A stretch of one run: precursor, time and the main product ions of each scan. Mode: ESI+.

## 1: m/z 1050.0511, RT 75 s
126.0585 16
129.0527 100
130.0514 13
131.0588 8
755.7078 17
928.0584 23
943.9672 8
944.0134 10
946.0300 8
1005.9702 14

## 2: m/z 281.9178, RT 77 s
224.9014 24
227.8880 54
230.9364 20
243.9103 21
260.9094 27
261.9230 21
262.9331 32
263.9058 100
264.9060 32
271.9210 21

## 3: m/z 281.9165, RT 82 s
103.0870 17
164.9252 17
167.9121 17
227.8872 24
234.9281 18
244.9184 27
245.8937 43
262.9290 21
263.9044 100
269.9248 30

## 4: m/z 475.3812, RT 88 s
199.0546 20
200.0649 20
202.0629 32
207.0715 52
223.0624 100
257.8228 23
383.8668 23
389.9030 18
412.7863 27
473.3171 45

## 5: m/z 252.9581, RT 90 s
130.9312 14
140.9160 25
158.9282 18
191.9395 25
192.9223 14
200.9237 22
216.9330 24
218.9336 19
234.9504 100
236.9490 35

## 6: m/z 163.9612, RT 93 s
88.9524 29
97.9601 15
103.0102 12
115.9687 24
124.9755 27
127.9447 13
133.9800 100
134.9745 15
142.9849 36
146.9976 16

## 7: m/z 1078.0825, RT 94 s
155.0681 11
157.0546 12
157.0837 100
158.0854 10
774.6671 14
872.0479 14
904.0908 14
935.2261 12
944.0110 10
1000.7456 13

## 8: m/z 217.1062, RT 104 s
124.9949 19
134.9424 100
152.9543 35
168.9285 17
169.9311 18
182.9323 17
200.9491 18
201.9176 18
214.9521 18
215.0678 21

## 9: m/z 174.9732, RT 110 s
115.9675 27
122.9482 31
124.9738 21
138.9536 38
140.9596 61
142.9821 21
150.9559 24
156.9634 100
158.9691 53
174.9733 86

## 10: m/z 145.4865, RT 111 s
88.9552 13
97.9570 24
106.9624 22
116.9318 24
124.9736 36
131.9511 13
133.9794 100
134.9786 26
141.9835 14
142.9828 25

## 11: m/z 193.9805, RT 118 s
116.9325 44
120.9506 34
122.9479 44
140.9112 20
140.9580 29
156.9668 20
158.9686 100
174.9739 19
176.9808 52
178.9328 19

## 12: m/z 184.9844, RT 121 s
88.9501 33
106.9640 25
122.0377 21
133.9783 100
136.9447 23
142.9861 40
154.9899 28
174.9682 24
174.9908 21
178.9302 21

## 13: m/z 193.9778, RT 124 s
116.9302 30
120.9549 26
122.9482 25
138.9666 36
140.9586 56
157.9763 19
158.9697 100
174.9766 37
176.9808 81
179.9859 22

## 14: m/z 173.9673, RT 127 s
106.9635 33
115.9700 27
124.9749 82
133.9787 77
134.9405 30
136.9484 20
138.9513 43
142.9844 80
156.9622 100
157.9597 34

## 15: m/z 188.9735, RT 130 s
100.9901 19
116.9315 100
118.9725 21
122.9540 19
134.9400 61
135.9417 20
145.9786 16
152.9516 24
156.9573 18
170.9632 26

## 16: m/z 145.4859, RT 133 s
97.9572 41
106.9634 31
107.9646 19
115.9682 67
116.9666 18
124.9726 35
133.9791 39
134.9429 27
134.9790 20
142.9837 100

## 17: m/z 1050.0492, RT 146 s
109.9736 14
126.9471 11
129.0521 100
130.0559 13
138.0532 17
222.0505 13
826.6205 14
848.6982 15
949.5957 11
1005.9745 13

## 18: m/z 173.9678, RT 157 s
106.9625 30
115.9673 31
124.9743 70
133.9781 94
138.9519 40
142.9839 60
145.9497 28
156.9617 100
157.9642 39
158.9733 22

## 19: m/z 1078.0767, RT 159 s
157.0849 100
158.0813 29
175.0934 13
241.1424 12
512.8116 13
747.7241 16
772.1483 14
821.0732 15
881.7065 17
909.0998 15

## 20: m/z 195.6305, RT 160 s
97.9946 28
136.9259 17
136.9795 19
138.9478 26
138.9627 25
140.9578 28
158.9699 69
161.9937 17
174.9713 19
176.9810 100

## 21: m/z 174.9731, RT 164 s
116.9321 27
120.9486 25
122.9483 61
124.9722 18
133.9811 26
138.9516 100
140.9593 62
156.9612 62
158.9691 56
174.9727 47

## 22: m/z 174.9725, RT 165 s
99.9548 20
100.9942 20
115.9660 19
120.9530 45
122.9491 53
138.9525 61
140.9598 91
156.9634 100
158.9697 47
174.9752 86

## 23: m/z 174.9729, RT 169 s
114.9563 17
122.9463 63
124.9770 23
133.9783 40
138.9550 38
140.9604 39
156.9630 49
158.9698 100
168.9636 16
174.9707 48

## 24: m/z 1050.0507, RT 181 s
126.9515 14
129.0512 100
130.0558 31
130.1647 21
558.9310 12
781.8673 16
864.7338 12
937.0884 12
945.6921 11
1005.9579 13

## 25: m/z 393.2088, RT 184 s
149.0202 40
231.8752 16
270.8748 19
294.9026 16
304.8702 17
312.3379 17
330.9171 16
334.8569 27
372.8820 18
393.2083 100

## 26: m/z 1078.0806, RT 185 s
157.0848 100
346.7752 4
492.8685 13
787.7441 9
790.6738 12
857.6149 12
862.7631 8
922.6333 7
930.2477 7
1042.8701 8

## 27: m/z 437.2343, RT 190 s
129.1043 9
133.1012 10
152.9465 9
325.2216 9
349.8470 10
362.2238 11
390.9488 9
396.3347 9
413.7854 12
437.2330 100

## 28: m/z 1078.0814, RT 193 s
118.9791 21
157.0837 100
158.0838 29
158.9634 12
369.1504 12
812.0256 11
890.6053 12
944.0064 14
1009.5600 14
1025.2012 12

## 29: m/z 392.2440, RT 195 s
149.0248 89
277.1773 29
312.9178 26
321.2221 27
326.6873 24
334.9226 25
335.7301 31
343.7206 24
370.8860 38
392.2462 100

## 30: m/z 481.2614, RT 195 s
176.9312 17
240.0652 16
255.9376 17
329.9767 18
339.4138 21
395.8834 19
399.2563 18
401.8653 19
411.7922 18
481.2618 100

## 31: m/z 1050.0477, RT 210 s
129.0536 100
209.1156 11
359.1925 18
542.8120 14
857.2130 13
887.6381 17
891.8173 18
916.3513 14
1048.1343 25
1048.4049 17

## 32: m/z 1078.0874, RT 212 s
128.0370 13
157.0446 15
157.0815 100
158.0889 27
159.0863 19
223.1313 20
944.0534 13
945.7603 18
959.8895 19
1039.9803 15

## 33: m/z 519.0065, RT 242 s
389.3332 23
442.4891 40
451.4911 25
452.0025 22
480.9711 22
489.4954 21
498.4916 100
498.9958 31
507.4913 45
517.3002 23

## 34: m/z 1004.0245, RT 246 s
107.9606 14
705.7209 20
804.6478 17
837.6780 13
846.6299 13
940.9747 16
944.0012 100
944.0876 12
944.9988 18
946.0204 14

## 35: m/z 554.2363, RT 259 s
167.1113 20
171.1187 17
203.1794 33
249.1872 44
277.1809 100
278.1819 27
295.1939 26
351.2189 54
352.2178 28
352.9099 16

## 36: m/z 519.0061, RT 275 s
347.1942 21
380.8080 22
395.4804 52
416.9655 22
424.4803 39
433.4914 29
451.5018 82
498.4904 100
507.4922 49
516.5051 23

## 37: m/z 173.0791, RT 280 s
106.9620 18
116.9306 30
120.9540 19
124.9727 20
125.0616 23
125.9736 21
134.9414 25
138.9512 100
152.9509 23
156.9626 53

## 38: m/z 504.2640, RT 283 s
336.6621 2
412.2784 3
413.2675 3
453.2615 3
478.8706 3
486.2569 8
487.2630 5
488.3041 4
489.3006 3
504.2636 100

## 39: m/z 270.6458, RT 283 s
108.0908 47
113.9822 69
132.0028 67
143.0598 49
164.9480 46
216.1120 47
231.1424 78
235.1250 100
239.9263 54
244.1371 52

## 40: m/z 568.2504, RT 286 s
137.0610 7
173.0231 8
184.0744 14
231.1743 14
249.1822 16
277.1788 100
278.1859 26
351.2150 73
431.1868 16
518.2115 7

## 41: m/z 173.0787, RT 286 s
89.9514 22
97.9570 17
116.9289 33
124.9770 17
127.9491 18
133.9787 28
134.9424 28
138.9508 100
152.9547 26
156.9623 52

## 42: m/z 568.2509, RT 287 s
106.0516 22
137.0590 15
231.1721 17
250.1850 19
277.1791 100
296.1933 14
351.2124 57
375.8954 12
399.3635 12
432.1705 12

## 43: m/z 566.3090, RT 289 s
104.1070 55
184.0753 100
185.0865 16
249.1993 14
258.1147 19
277.1751 13
351.2183 19
448.7793 13
534.2790 18
566.3008 36

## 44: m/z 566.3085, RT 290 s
104.1087 26
184.0745 100
185.0837 25
258.1122 31
260.0482 16
351.2153 28
485.3330 20
494.8451 15
532.0295 15
566.3067 49

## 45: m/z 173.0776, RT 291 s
106.9609 16
133.9784 40
135.9403 17
138.9516 48
138.9783 16
142.9848 18
148.9755 18
152.9507 32
156.9616 100
156.9832 17

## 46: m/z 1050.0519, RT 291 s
129.0519 100
132.9015 10
339.1533 12
708.7581 11
847.8107 11
906.1499 14
951.5647 11
977.6110 15
977.7603 10
1005.9899 13

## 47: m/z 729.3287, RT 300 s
227.0907 14
347.2239 14
348.0922 14
466.8226 17
549.2156 22
579.7346 17
603.2247 100
604.2253 29
617.2358 17
729.3285 70

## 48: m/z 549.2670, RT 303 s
113.9662 17
115.9678 16
123.0797 15
408.8287 13
423.5174 14
426.1632 14
455.7730 12
547.2436 12
547.3140 13
549.2659 100

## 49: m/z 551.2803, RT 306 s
376.8221 16
392.8203 13
435.8358 15
441.9020 12
451.4964 13
454.8051 12
494.9474 12
548.2480 13
549.2682 23
551.2819 100

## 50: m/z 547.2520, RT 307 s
169.1018 13
280.9221 14
384.0071 14
421.0108 14
425.4120 17
426.3320 15
439.1451 14
440.8567 14
501.2458 15
547.2542 100

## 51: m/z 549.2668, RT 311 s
132.1043 24
184.0737 16
416.3401 14
417.8358 16
451.4965 31
470.7440 14
516.1480 15
531.8557 16
547.2435 23
549.2693 100

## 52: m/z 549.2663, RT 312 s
107.9675 16
136.9401 15
154.9518 15
184.0728 18
265.0761 15
321.0542 20
424.4934 16
443.4727 17
498.4919 15
549.2737 100

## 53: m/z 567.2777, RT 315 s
205.0839 17
275.0751 16
277.1009 14
357.1183 16
358.1226 45
387.1645 16
441.1751 100
442.1720 34
443.1762 20
567.2844 13

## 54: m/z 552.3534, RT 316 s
132.1020 31
133.1049 25
184.0724 28
288.0905 26
350.8972 25
362.2122 25
413.8134 24
480.4785 24
501.8960 28
534.3462 100

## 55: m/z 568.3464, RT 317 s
185.0431 29
197.0825 24
301.1389 23
331.0977 32
358.1292 30
408.3540 23
442.2422 100
443.2467 29
444.1804 23
456.8315 23

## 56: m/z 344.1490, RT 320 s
147.0327 34
156.0356 58
158.9957 27
182.0979 54
191.0984 29
228.0585 39
263.1222 100
293.0557 48
311.0653 50
344.1506 36

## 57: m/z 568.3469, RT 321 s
104.1070 10
132.1003 6
424.1896 6
442.2433 100
443.2458 18
444.2464 9
445.2888 6
550.3241 6
551.3538 6
568.3482 6

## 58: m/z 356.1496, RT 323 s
147.0326 58
156.0367 100
158.9961 27
219.0520 30
228.0582 52
275.1208 75
276.1189 35
276.8924 27
293.0574 40
311.0663 28

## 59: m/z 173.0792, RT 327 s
106.9907 19
118.9681 19
120.9385 17
124.9734 21
133.9803 23
134.9445 19
138.9500 44
155.9738 22
156.9624 100
159.0912 17

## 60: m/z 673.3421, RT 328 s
133.1010 40
163.0591 36
163.1471 36
173.1334 32
213.1634 45
215.1808 78
229.1959 100
239.1777 52
241.1944 32
257.1886 56

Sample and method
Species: Acropora yongei
Acquired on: maXis
Study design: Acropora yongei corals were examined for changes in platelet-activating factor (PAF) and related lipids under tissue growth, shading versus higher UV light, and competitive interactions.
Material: coral tissue extract
Method: C18 UPLC, positive ESI, maXis Q-TOF
Extract: 70% methanol
Study: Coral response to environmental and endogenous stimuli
